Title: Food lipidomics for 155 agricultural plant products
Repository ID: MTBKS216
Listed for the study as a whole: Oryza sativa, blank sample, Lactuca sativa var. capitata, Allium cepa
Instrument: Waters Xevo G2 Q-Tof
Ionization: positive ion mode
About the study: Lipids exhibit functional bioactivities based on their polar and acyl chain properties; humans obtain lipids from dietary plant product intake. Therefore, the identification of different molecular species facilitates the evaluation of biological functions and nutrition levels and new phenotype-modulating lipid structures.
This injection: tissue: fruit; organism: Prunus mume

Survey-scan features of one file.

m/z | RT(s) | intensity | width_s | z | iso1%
1129.032 | 709 | 7.4e2 | 4 | - | -
219.177 | 709 | 3.3e2 | 2 | - | -
1171.062 | 709 | 4.9e2 | 2 | - | -
690.500 | 709 | 3.4e2 | 7 | - | -
188.959 | 710 | 1.3e3 | 5 | - | -
151.118 | 710 | 4.6e2 | 1 | - | -
1168.075 | 711 | 7.2e2 | 2 | - | -
450.368 | 711 | 5.2e2 | 1 | - | -
984.944 | 711 | 4.2e2 | 2 | - | -
156.139 | 711 | 4.2e2 | 2 | - | -
1023.941 | 711 | 3.7e2 | 2 | - | -
219.172 | 711 | 3.3e2 | 2 | - | -
1129.044 | 712 | 7.2e2 | 3 | - | -
815.680 | 712 | 5.0e2 | 4 | - | -
1074.793 | 712 | 5.9e2 | 2 | - | -
129.103 | 712 | 4.6e2 | 4 | - | -
301.217 | 712 | 3.3e2 | 1 | - | -
155.119 | 712 | 3.4e2 | 2 | - | -
1170.074 | 712 | 3.3e2 | 4 | - | -
167.034 | 712 | 6.5e2 | 1 | - | -
1025.970 | 712 | 4.5e2 | 3 | - | -
816.671 | 712 | 4.1e2 | 2 | - | -
137.106 | 712 | 3.7e2 | 2 | - | -
171.128 | 713 | 5.5e2 | 2 | - | -
139.123 | 713 | 4.0e2 | 2 | - | -
125.108 | 713 | 4.9e2 | 2 | - | -
141.089 | 713 | 3.7e2 | 1 | - | -
1081.043 | 713 | 3.4e2 | 4 | - | -
151.124 | 713 | 5.0e2 | 3 | - | -
427.384 | 713 | 4.7e2 | 2 | - | -
1074.812 | 713 | 3.5e2 | 2 | - | -
1170.063 | 714 | 8.2e2 | 1 | - | -
111.090 | 714 | 6.4e2 | 3 | - | -
128.109 | 714 | 5.2e2 | 6 | - | -
171.148 | 714 | 7.0e2 | 4 | - | -
984.940 | 714 | 1.0e3 | 4 | - | -
1024.954 | 714 | 6.8e2 | 3 | - | -
199.167 | 714 | 4.7e2 | 2 | - | -
1071.816 | 714 | 4.2e2 | 2 | - | -
761.621 | 714 | 3.9e2 | 3 | - | -
1023.979 | 715 | 4.5e2 | 2 | - | -
279.161 | 715 | 6.3e2 | 2 | - | -
125.108 | 715 | 5.7e2 | 2 | - | -
392.282 | 715 | 4.0e2 | 4 | - | -
338.337 | 716 | 3.9e2 | 2 | - | -
1024.991 | 716 | 6.9e2 | 2 | - | -
1073.815 | 716 | 5.0e2 | 3 | - | -
190.957 | 716 | 1.0e3 | 3 | - | -
1071.797 | 716 | 4.2e2 | 5 | - | -
169.129 | 717 | 6.4e2 | 3 | - | -
1072.801 | 717 | 4.8e2 | 4 | - | -
171.152 | 717 | 6.9e2 | 2 | - | -
1210.087 | 717 | 7.7e2 | 3 | - | -
427.373 | 717 | 4.6e2 | 3 | - | -
207.158 | 718 | 3.7e2 | 3 | - | -
182.192 | 718 | 7.1e2 | 1 | - | -
1082.040 | 718 | 9.0e2 | 3 | - | -
1024.970 | 718 | 6.3e2 | 3 | - | -
1172.080 | 718 | 5.8e2 | 4 | - | -
392.287 | 718 | 7.2e2 | 1 | - | -
789.640 | 718 | 5.5e2 | 2 | - | -
1259.932 | 718 | 5.1e2 | 3 | - | -
1213.102 | 718 | 4.9e2 | 3 | - | -
871.581 | 719 | 3.8e2 | 3 | - | -
984.958 | 719 | 4.7e2 | 3 | - | -
199.168 | 719 | 3.6e2 | 2 | - | -
170.129 | 719 | 1.4e3 | 19 | - | -
301.219 | 719 | 4.8e2 | 5 | - | -
215.018 | 720 | 6.0e2 | 4 | - | -
1257.941 | 720 | 4.6e2 | 2 | - | -
1211.106 | 720 | 8.7e2 | 6 | - | -
167.037 | 720 | 4.3e2 | 4 | - | -
1212.081 | 720 | 3.7e2 | 1 | - | -
279.158 | 720 | 5.7e2 | 2 | - | -
762.618 | 720 | 4.2e2 | 2 | - | -
690.515 | 721 | 3.3e2 | 4 | - | -
871.566 | 721 | 3.4e2 | 3 | - | -
125.105 | 721 | 6.7e2 | 3 | - | -
190.959 | 722 | 1.0e3 | 7 | - | -
199.173 | 722 | 5.6e2 | 5 | - | -
1081.081 | 722 | 4.3e2 | 1 | - | -
173.082 | 722 | 3.6e2 | 2 | - | -
236.999 | 722 | 5.8e2 | 3 | - | -
207.162 | 722 | 4.3e2 | 1 | - | -
183.149 | 722 | 3.5e2 | 3 | - | -
188.956 | 722 | 1.0e3 | 4 | - | -
1257.952 | 722 | 4.4e2 | 1 | - | -
142.122 | 723 | 4.2e2 | 2 | - | -
1259.938 | 723 | 3.8e2 | 3 | - | -
149.026 | 723 | 9.3e2 | 1 | - | -
128.108 | 723 | 5.3e2 | 2 | - | -
1260.957 | 723 | 4.4e2 | 2 | - | -
167.034 | 724 | 5.9e2 | 3 | - | -
199.171 | 724 | 4.5e2 | 2 | - | -
215.016 | 725 | 8.9e2 | 3 | - | -
1081.040 | 725 | 7.6e2 | 2 | - | -
1211.126 | 725 | 3.4e2 | 1 | - | -
427.387 | 726 | 3.5e2 | 3 | - | -
139.124 | 726 | 3.8e2 | 3 | - | -
1365.291 | 727 | 3.6e2 | 4 | - | -
427.376 | 727 | 6.9e2 | 6 | - | -
188.961 | 727 | 1.2e3 | 1 | - | -
810.750 | 727 | 3.8e2 | 2 | - | -
815.670 | 727 | 4.0e2 | 5 | - | -
129.103 | 728 | 6.0e2 | 7 | - | -
114.092 | 728 | 3.8e2 | 6 | - | -
215.026 | 728 | 3.7e2 | 2 | - | -
188.957 | 728 | 1.2e3 | 3 | - | -
155.120 | 728 | 5.7e2 | 3 | - | -
128.109 | 728 | 5.4e2 | 6 | - | -
1333.230 | 728 | 3.6e2 | 3 | - | -
301.215 | 729 | 7.6e2 | 3 | - | -
716.529 | 729 | 4.4e2 | 1 | - | -
267.155 | 729 | 3.7e2 | 2 | - | -
147.932 | 729 | 1.4e3 | 8 | - | -
169.134 | 729 | 1.0e3 | 11 | - | -
167.031 | 729 | 3.6e2 | 2 | - | -
392.292 | 730 | 4.3e2 | 2 | - | -
199.171 | 730 | 3.8e2 | 4 | - | -
183.152 | 730 | 4.3e2 | 2 | - | -
170.126 | 730 | 9.4e2 | 3 | - | -
183.146 | 730 | 7.2e2 | 2 | - | -
338.337 | 731 | 4.0e2 | 2 | - | -
302.220 | 731 | 3.4e2 | 2 | - | -
871.572 | 731 | 3.9e2 | 1 | - | -
188.960 | 731 | 8.9e2 | 2 | - | -
301.214 | 731 | 3.6e2 | 3 | - | -
111.093 | 732 | 7.1e2 | 2 | - | -
761.612 | 732 | 5.7e2 | 2 | - | -
129.107 | 732 | 6.4e2 | 3 | - | -
215.020 | 732 | 5.2e2 | 3 | - | -
392.299 | 732 | 4.3e2 | 2 | - | -
151.127 | 732 | 3.6e2 | 4 | - | -
237.006 | 732 | 3.6e2 | 2 | - | -
338.336 | 733 | 3.9e2 | 3 | - | -
142.125 | 733 | 3.4e2 | 3 | - | -
118.087 | 733 | 4.2e2 | 3 | - | -
188.958 | 734 | 1.1e3 | 2 | - | -
427.380 | 734 | 6.3e2 | 4 | - | -
301.219 | 734 | 4.5e2 | 1 | - | -
215.015 | 736 | 8.8e2 | 2 | - | -
183.151 | 736 | 5.0e2 | 4 | - | -
1366.286 | 736 | 3.5e2 | 3 | - | -
111.091 | 736 | 6.4e2 | 3 | - | -
167.036 | 736 | 6.2e2 | 3 | - | -
688.488 | 736 | 3.4e2 | 6 | - | -
149.024 | 736 | 1.0e3 | 8 | - | -
128.106 | 736 | 6.0e2 | 6 | - | -
251.184 | 736 | 4.3e2 | 1 | - | -
450.350 | 736 | 3.5e2 | 3 | - | -
171.153 | 736 | 6.3e2 | 2 | - | -
392.290 | 736 | 5.4e2 | 2 | - | -
129.104 | 736 | 4.6e2 | 8 | - | -
190.959 | 737 | 7.6e2 | 2 | - | -
237.002 | 737 | 4.9e2 | 2 | - | -
279.159 | 737 | 3.4e2 | 2 | - | -
207.159 | 737 | 3.9e2 | 4 | - | -
169.129 | 738 | 5.9e2 | 4 | - | -
301.213 | 738 | 4.0e2 | 2 | - | -
190.957 | 738 | 8.8e2 | 6 | - | -
1263.202 | 739 | 4.2e2 | 2 | 1 | 119
392.283 | 739 | 4.0e2 | 3 | - | -
215.018 | 740 | 7.6e2 | 5 | - | -
279.155 | 740 | 5.1e2 | 2 | - | -
151.123 | 740 | 5.8e2 | 2 | - | -
125.108 | 740 | 5.4e2 | 2 | - | -
219.173 | 741 | 4.7e2 | 2 | - | -
183.150 | 741 | 4.3e2 | 3 | - | -
1263.183 | 741 | 8.8e2 | 1 | 1 | 68
111.089 | 741 | 4.1e2 | 3 | - | -
1264.203 | 742 | 5.4e2 | 2 | - | -
190.961 | 742 | 5.3e2 | 2 | - | -
171.150 | 742 | 5.0e2 | 3 | - | -
279.162 | 742 | 4.2e2 | 4 | - | -
128.109 | 742 | 5.8e2 | 2 | - | -
169.134 | 742 | 1.0e3 | 7 | - | -
750.798 | 743 | 4.3e2 | 2 | - | -
427.378 | 743 | 7.6e2 | 4 | - | -
217.111 | 743 | 3.6e2 | 2 | - | -
171.143 | 743 | 6.9e2 | 3 | - | -
199.168 | 743 | 4.9e2 | 2 | - | -
824.771 | 743 | 4.0e2 | 3 | - | -
118.086 | 743 | 3.5e2 | 1 | - | -
815.684 | 743 | 3.3e2 | 3 | - | -
871.575 | 744 | 3.6e2 | 3 | - | -
428.377 | 744 | 3.4e2 | 3 | - | -
1265.129 | 744 | 4.8e2 | 2 | - | -
111.093 | 744 | 6.9e2 | 4 | - | -
183.152 | 744 | 5.6e2 | 2 | - | -
279.157 | 744 | 5.0e2 | 3 | - | -
1264.189 | 744 | 3.7e2 | 2 | - | -
188.954 | 745 | 1.0e3 | 2 | - | -
171.153 | 745 | 4.2e2 | 2 | - | -
710.473 | 745 | 3.8e2 | 2 | - | -
195.125 | 746 | 3.5e2 | 1 | - | -
371.311 | 746 | 4.7e2 | 1 | - | -
207.159 | 747 | 3.8e2 | 4 | - | -
279.162 | 747 | 3.6e2 | 2 | - | -
816.666 | 747 | 7.6e2 | 3 | - | -
129.103 | 747 | 5.1e2 | 11 | - | -
450.359 | 747 | 4.6e2 | 2 | - | -
188.958 | 748 | 1.2e3 | 9 | - | -
128.109 | 748 | 4.1e2 | 4 | - | -
183.148 | 748 | 3.3e2 | 7 | - | -
170.123 | 748 | 6.5e2 | 2 | - | -
1071.901 | 748 | 3.7e2 | 2 | 1 | 76
251.184 | 748 | 3.4e2 | 3 | - | -
816.691 | 749 | 1.1e3 | 3 | - | -
151.128 | 749 | 4.0e2 | 5 | - | -
427.373 | 749 | 5.2e2 | 2 | - | -
171.148 | 750 | 5.4e2 | 7 | - | -
149.024 | 750 | 1.1e3 | 12 | - | -
790.652 | 750 | 4.4e2 | 3 | - | -
1096.905 | 751 | 7.6e2 | 5 | - | -
183.153 | 751 | 5.5e2 | 3 | - | -
1071.922 | 751 | 6.1e2 | 4 | - | -
789.660 | 751 | 1.1e3 | 4 | 1 | 51
190.959 | 751 | 9.0e2 | 4 | - | -
1097.923 | 751 | 6.2e2 | 4 | 1 | 54
392.289 | 751 | 4.1e2 | 2 | - | -
237.003 | 751 | 3.6e2 | 2 | - | -
215.019 | 752 | 6.9e2 | 3 | - | -
139.122 | 752 | 6.4e2 | 2 | - | -
817.667 | 752 | 5.5e2 | 3 | - | -
427.376 | 752 | 4.2e2 | 2 | - | -
533.416 | 752 | 4.0e2 | 2 | - | -
1070.904 | 752 | 7.9e2 | 7 | - | -
125.108 | 753 | 5.0e2 | 2 | - | -
128.105 | 753 | 4.1e2 | 3 | - | -
183.143 | 753 | 3.5e2 | 2 | - | -
1071.899 | 753 | 7.6e2 | 2 | - | -
1098.913 | 753 | 5.1e2 | 1 | - | -
1071.877 | 753 | 3.9e2 | 3 | - | -
817.689 | 753 | 4.6e2 | 3 | - | -
137.111 | 753 | 3.3e2 | 2 | - | -
188.957 | 754 | 8.6e2 | 3 | - | -
301.213 | 754 | 3.6e2 | 2 | - | -
1097.939 | 754 | 3.5e2 | 2 | - | -
190.957 | 754 | 8.8e2 | 4 | - | -
156.140 | 754 | 4.1e2 | 3 | - | -
789.649 | 754 | 7.3e2 | 1 | - | -
114.090 | 754 | 3.7e2 | 4 | - | -
151.124 | 755 | 6.2e2 | 2 | - | -
236.997 | 755 | 5.2e2 | 1 | - | -
790.673 | 755 | 8.8e2 | 2 | - | -
128.108 | 755 | 3.6e2 | 4 | - | -
1097.896 | 755 | 3.7e2 | 2 | - | -
789.662 | 756 | 5.0e2 | 2 | - | -
1096.929 | 756 | 6.8e2 | 2 | - | -
111.091 | 756 | 7.6e2 | 2 | - | -
279.159 | 756 | 3.6e2 | 2 | - | -
199.178 | 757 | 3.6e2 | 2 | - | -
710.462 | 757 | 4.5e2 | 1 | - | -
111.094 | 757 | 6.0e2 | 4 | - | -
207.160 | 757 | 4.8e2 | 3 | - | -
789.650 | 758 | 5.1e2 | 2 | - | -
167.033 | 758 | 4.3e2 | 3 | - | -
171.139 | 758 | 5.5e2 | 3 | - | -
1097.925 | 758 | 5.0e2 | 2 | 1 | 59
392.275 | 758 | 4.4e2 | 1 | - | -
301.212 | 758 | 5.3e2 | 5 | - | -
690.502 | 758 | 3.9e2 | 3 | - | -
815.682 | 759 | 5.6e2 | 1 | - | -
427.375 | 759 | 4.1e2 | 3 | - | -
688.500 | 759 | 3.3e2 | 3 | - | -
188.961 | 760 | 8.3e2 | 3 | - | -
128.110 | 760 | 4.7e2 | 2 | - | -
114.092 | 760 | 3.3e2 | 6 | - | -
129.106 | 760 | 7.3e2 | 3 | - | -
190.959 | 760 | 9.6e2 | 5 | - | -
149.026 | 760 | 6.4e2 | 3 | - | -
718.527 | 760 | 3.8e2 | 2 | - | -
1071.900 | 760 | 3.4e2 | 2 | - | -
690.516 | 760 | 3.3e2 | 5 | - | -
158.153 | 761 | 3.6e2 | 2 | - | -
815.676 | 761 | 3.5e2 | 1 | - | -
149.931 | 761 | 1.3e3 | 10 | - | -
111.090 | 762 | 4.6e2 | 3 | - | -
391.295 | 762 | 8.3e2 | 2 | - | -
199.166 | 762 | 3.9e2 | 2 | - | -
301.218 | 762 | 3.4e2 | 3 | - | -
688.483 | 763 | 5.3e2 | 6 | - | -
207.158 | 763 | 4.6e2 | 1 | - | -
690.503 | 763 | 5.4e2 | 4 | - | -
236.999 | 763 | 3.8e2 | 4 | - | -
171.147 | 764 | 7.3e2 | 5 | - | -
129.102 | 764 | 5.1e2 | 2 | - | -
217.106 | 764 | 3.3e2 | 2 | - | -
128.107 | 765 | 4.0e2 | 4 | - | -
183.149 | 765 | 4.5e2 | 2 | - | -
391.273 | 765 | 3.7e2 | 2 | - | -
125.107 | 765 | 4.7e2 | 3 | - | -
128.103 | 765 | 7.3e2 | 2 | - | -
111.092 | 766 | 4.7e2 | 6 | - | -
147.928 | 766 | 6.9e2 | 2 | - | -
169.134 | 766 | 7.9e2 | 3 | - | -
391.286 | 767 | 5.1e2 | 3 | - | -
129.102 | 767 | 4.4e2 | 6 | - | -
688.495 | 768 | 5.1e2 | 3 | 1 | 29
188.958 | 768 | 1.2e3 | 2 | - | -
111.086 | 768 | 3.6e2 | 3 | - | -
391.294 | 768 | 3.8e2 | 4 | - | -
171.148 | 769 | 6.0e2 | 2 | - | -
690.505 | 769 | 3.9e2 | 3 | - | -
149.927 | 770 | 7.7e2 | 2 | - | -
207.155 | 770 | 3.9e2 | 2 | - | -
169.136 | 771 | 5.7e2 | 2 | - | -
149.028 | 772 | 3.8e2 | 1 | - | -
234.047 | 772 | 3.8e2 | 2 | - | -
210.060 | 773 | 3.6e2 | 2 | - | -
169.132 | 774 | 5.1e2 | 3 | - | -
188.954 | 775 | 1.2e3 | 3 | - | -
207.156 | 775 | 4.2e2 | 3 | - | -
757.555 | 776 | 1.0e3 | 2 | - | -
149.932 | 776 | 1.1e3 | 8 | - | -
188.959 | 776 | 1.0e3 | 3 | - | -
125.099 | 776 | 5.8e2 | 2 | - | -
165.067 | 776 | 8.1e2 | 2 | - | -
190.956 | 777 | 1.2e3 | 6 | - | -
437.976 | 778 | 3.4e2 | 3 | - | -
423.012 | 779 | 4.8e2 | 3 | - | -
171.149 | 780 | 6.2e2 | 5 | - | -
230.995 | 780 | 3.6e2 | 2 | - | -
170.130 | 781 | 6.5e2 | 2 | - | -
169.128 | 781 | 6.6e2 | 2 | - | -
149.020 | 781 | 3.8e2 | 3 | - | -
188.958 | 782 | 8.0e2 | 5 | - | -
129.104 | 783 | 4.0e2 | 2 | - | -
423.009 | 784 | 5.6e2 | 4 | - | -
171.146 | 784 | 5.5e2 | 1 | - | -
125.109 | 784 | 3.7e2 | 3 | - | -
165.062 | 784 | 5.6e2 | 4 | - | -
169.135 | 786 | 4.4e2 | 2 | - | -
242.981 | 786 | 3.7e2 | 2 | - | -
125.111 | 786 | 5.2e2 | 2 | - | -
171.154 | 787 | 4.0e2 | 2 | - | -
667.950 | 787 | 3.7e2 | 1 | - | -
186.041 | 787 | 3.6e2 | 2 | - | -
422.992 | 788 | 4.8e2 | 1 | - | -
190.956 | 788 | 8.7e2 | 2 | - | -
188.959 | 791 | 1.0e3 | 8 | - | -
423.004 | 791 | 8.5e2 | 1 | - | -
190.959 | 791 | 7.3e2 | 4 | - | -
169.133 | 791 | 3.6e2 | 1 | - | -
167.010 | 792 | 3.9e2 | 4 | - | -
171.148 | 792 | 8.0e2 | 6 | - | -
169.136 | 793 | 3.8e2 | 2 | - | -
186.045 | 793 | 4.6e2 | 1 | - | -
146.977 | 794 | 4.2e2 | 2 | - | -
147.932 | 794 | 1.4e3 | 2 | - | -
171.151 | 794 | 6.6e2 | 3 | - | -
165.068 | 795 | 6.4e2 | 1 | - | -
170.128 | 797 | 6.1e2 | 7 | - | -
171.149 | 797 | 7.4e2 | 3 | - | -
170.136 | 797 | 3.6e2 | 3 | - | -
197.001 | 797 | 5.7e2 | 4 | - | -
146.981 | 798 | 5.7e2 | 10 | - | -
129.101 | 799 | 3.5e2 | 2 | - | -
155.973 | 800 | 3.7e2 | 3 | - | -
190.958 | 800 | 7.9e2 | 9 | - | -
171.149 | 801 | 7.9e2 | 6 | - | -
111.093 | 801 | 3.3e2 | 2 | - | -
170.130 | 802 | 6.9e2 | 3 | - | -
188.958 | 803 | 7.9e2 | 7 | - | -
149.933 | 803 | 7.3e2 | 5 | - | -
129.101 | 803 | 3.7e2 | 1 | - | -
393.986 | 804 | 4.3e2 | 2 | - | -
172.152 | 804 | 5.7e2 | 1 | - | -
103.957 | 805 | 4.7e2 | 2 | - | -
190.956 | 805 | 7.2e2 | 2 | - | -
196.999 | 806 | 3.6e2 | 5 | - | -
171.143 | 807 | 5.4e2 | 2 | - | -
144.982 | 808 | 1.4e3 | 9 | - | -
147.933 | 810 | 8.2e2 | 2 | - | -
146.984 | 810 | 4.2e2 | 2 | - | -
182.983 | 811 | 7.1e2 | 2 | - | -
155.974 | 811 | 3.9e2 | 3 | - | -
146.980 | 813 | 9.8e2 | 6 | - | -
190.957 | 813 | 9.3e2 | 5 | - | -
171.149 | 815 | 9.7e2 | 5 | - | -
144.985 | 816 | 1.4e3 | 2 | - | -
197.002 | 817 | 3.3e2 | 2 | - | -
147.934 | 817 | 8.3e2 | 1 | - | -
144.977 | 817 | 6.5e2 | 2 | - | -
146.980 | 817 | 7.7e2 | 4 | - | -
188.958 | 817 | 9.5e2 | 5 | - | -
144.985 | 818 | 1.1e3 | 2 | - | -
129.101 | 818 | 3.3e2 | 4 | - | -
215.016 | 820 | 8.6e2 | 5 | - | -
144.983 | 820 | 1.2e3 | 9 | - | -
136.090 | 820 | 4.1e2 | 2 | - | -
393.979 | 821 | 3.7e2 | 2 | - | -
147.932 | 821 | 9.7e2 | 5 | - | -
103.957 | 823 | 3.5e2 | 2 | - | -
197.001 | 823 | 6.3e2 | 2 | - | -
188.950 | 823 | 4.4e2 | 2 | - | -
146.984 | 824 | 5.9e2 | 5 | - | -
287.978 | 824 | 4.2e2 | 2 | - | -
147.934 | 824 | 8.5e2 | 3 | - | -
409.020 | 825 | 4.2e2 | 2 | - | -
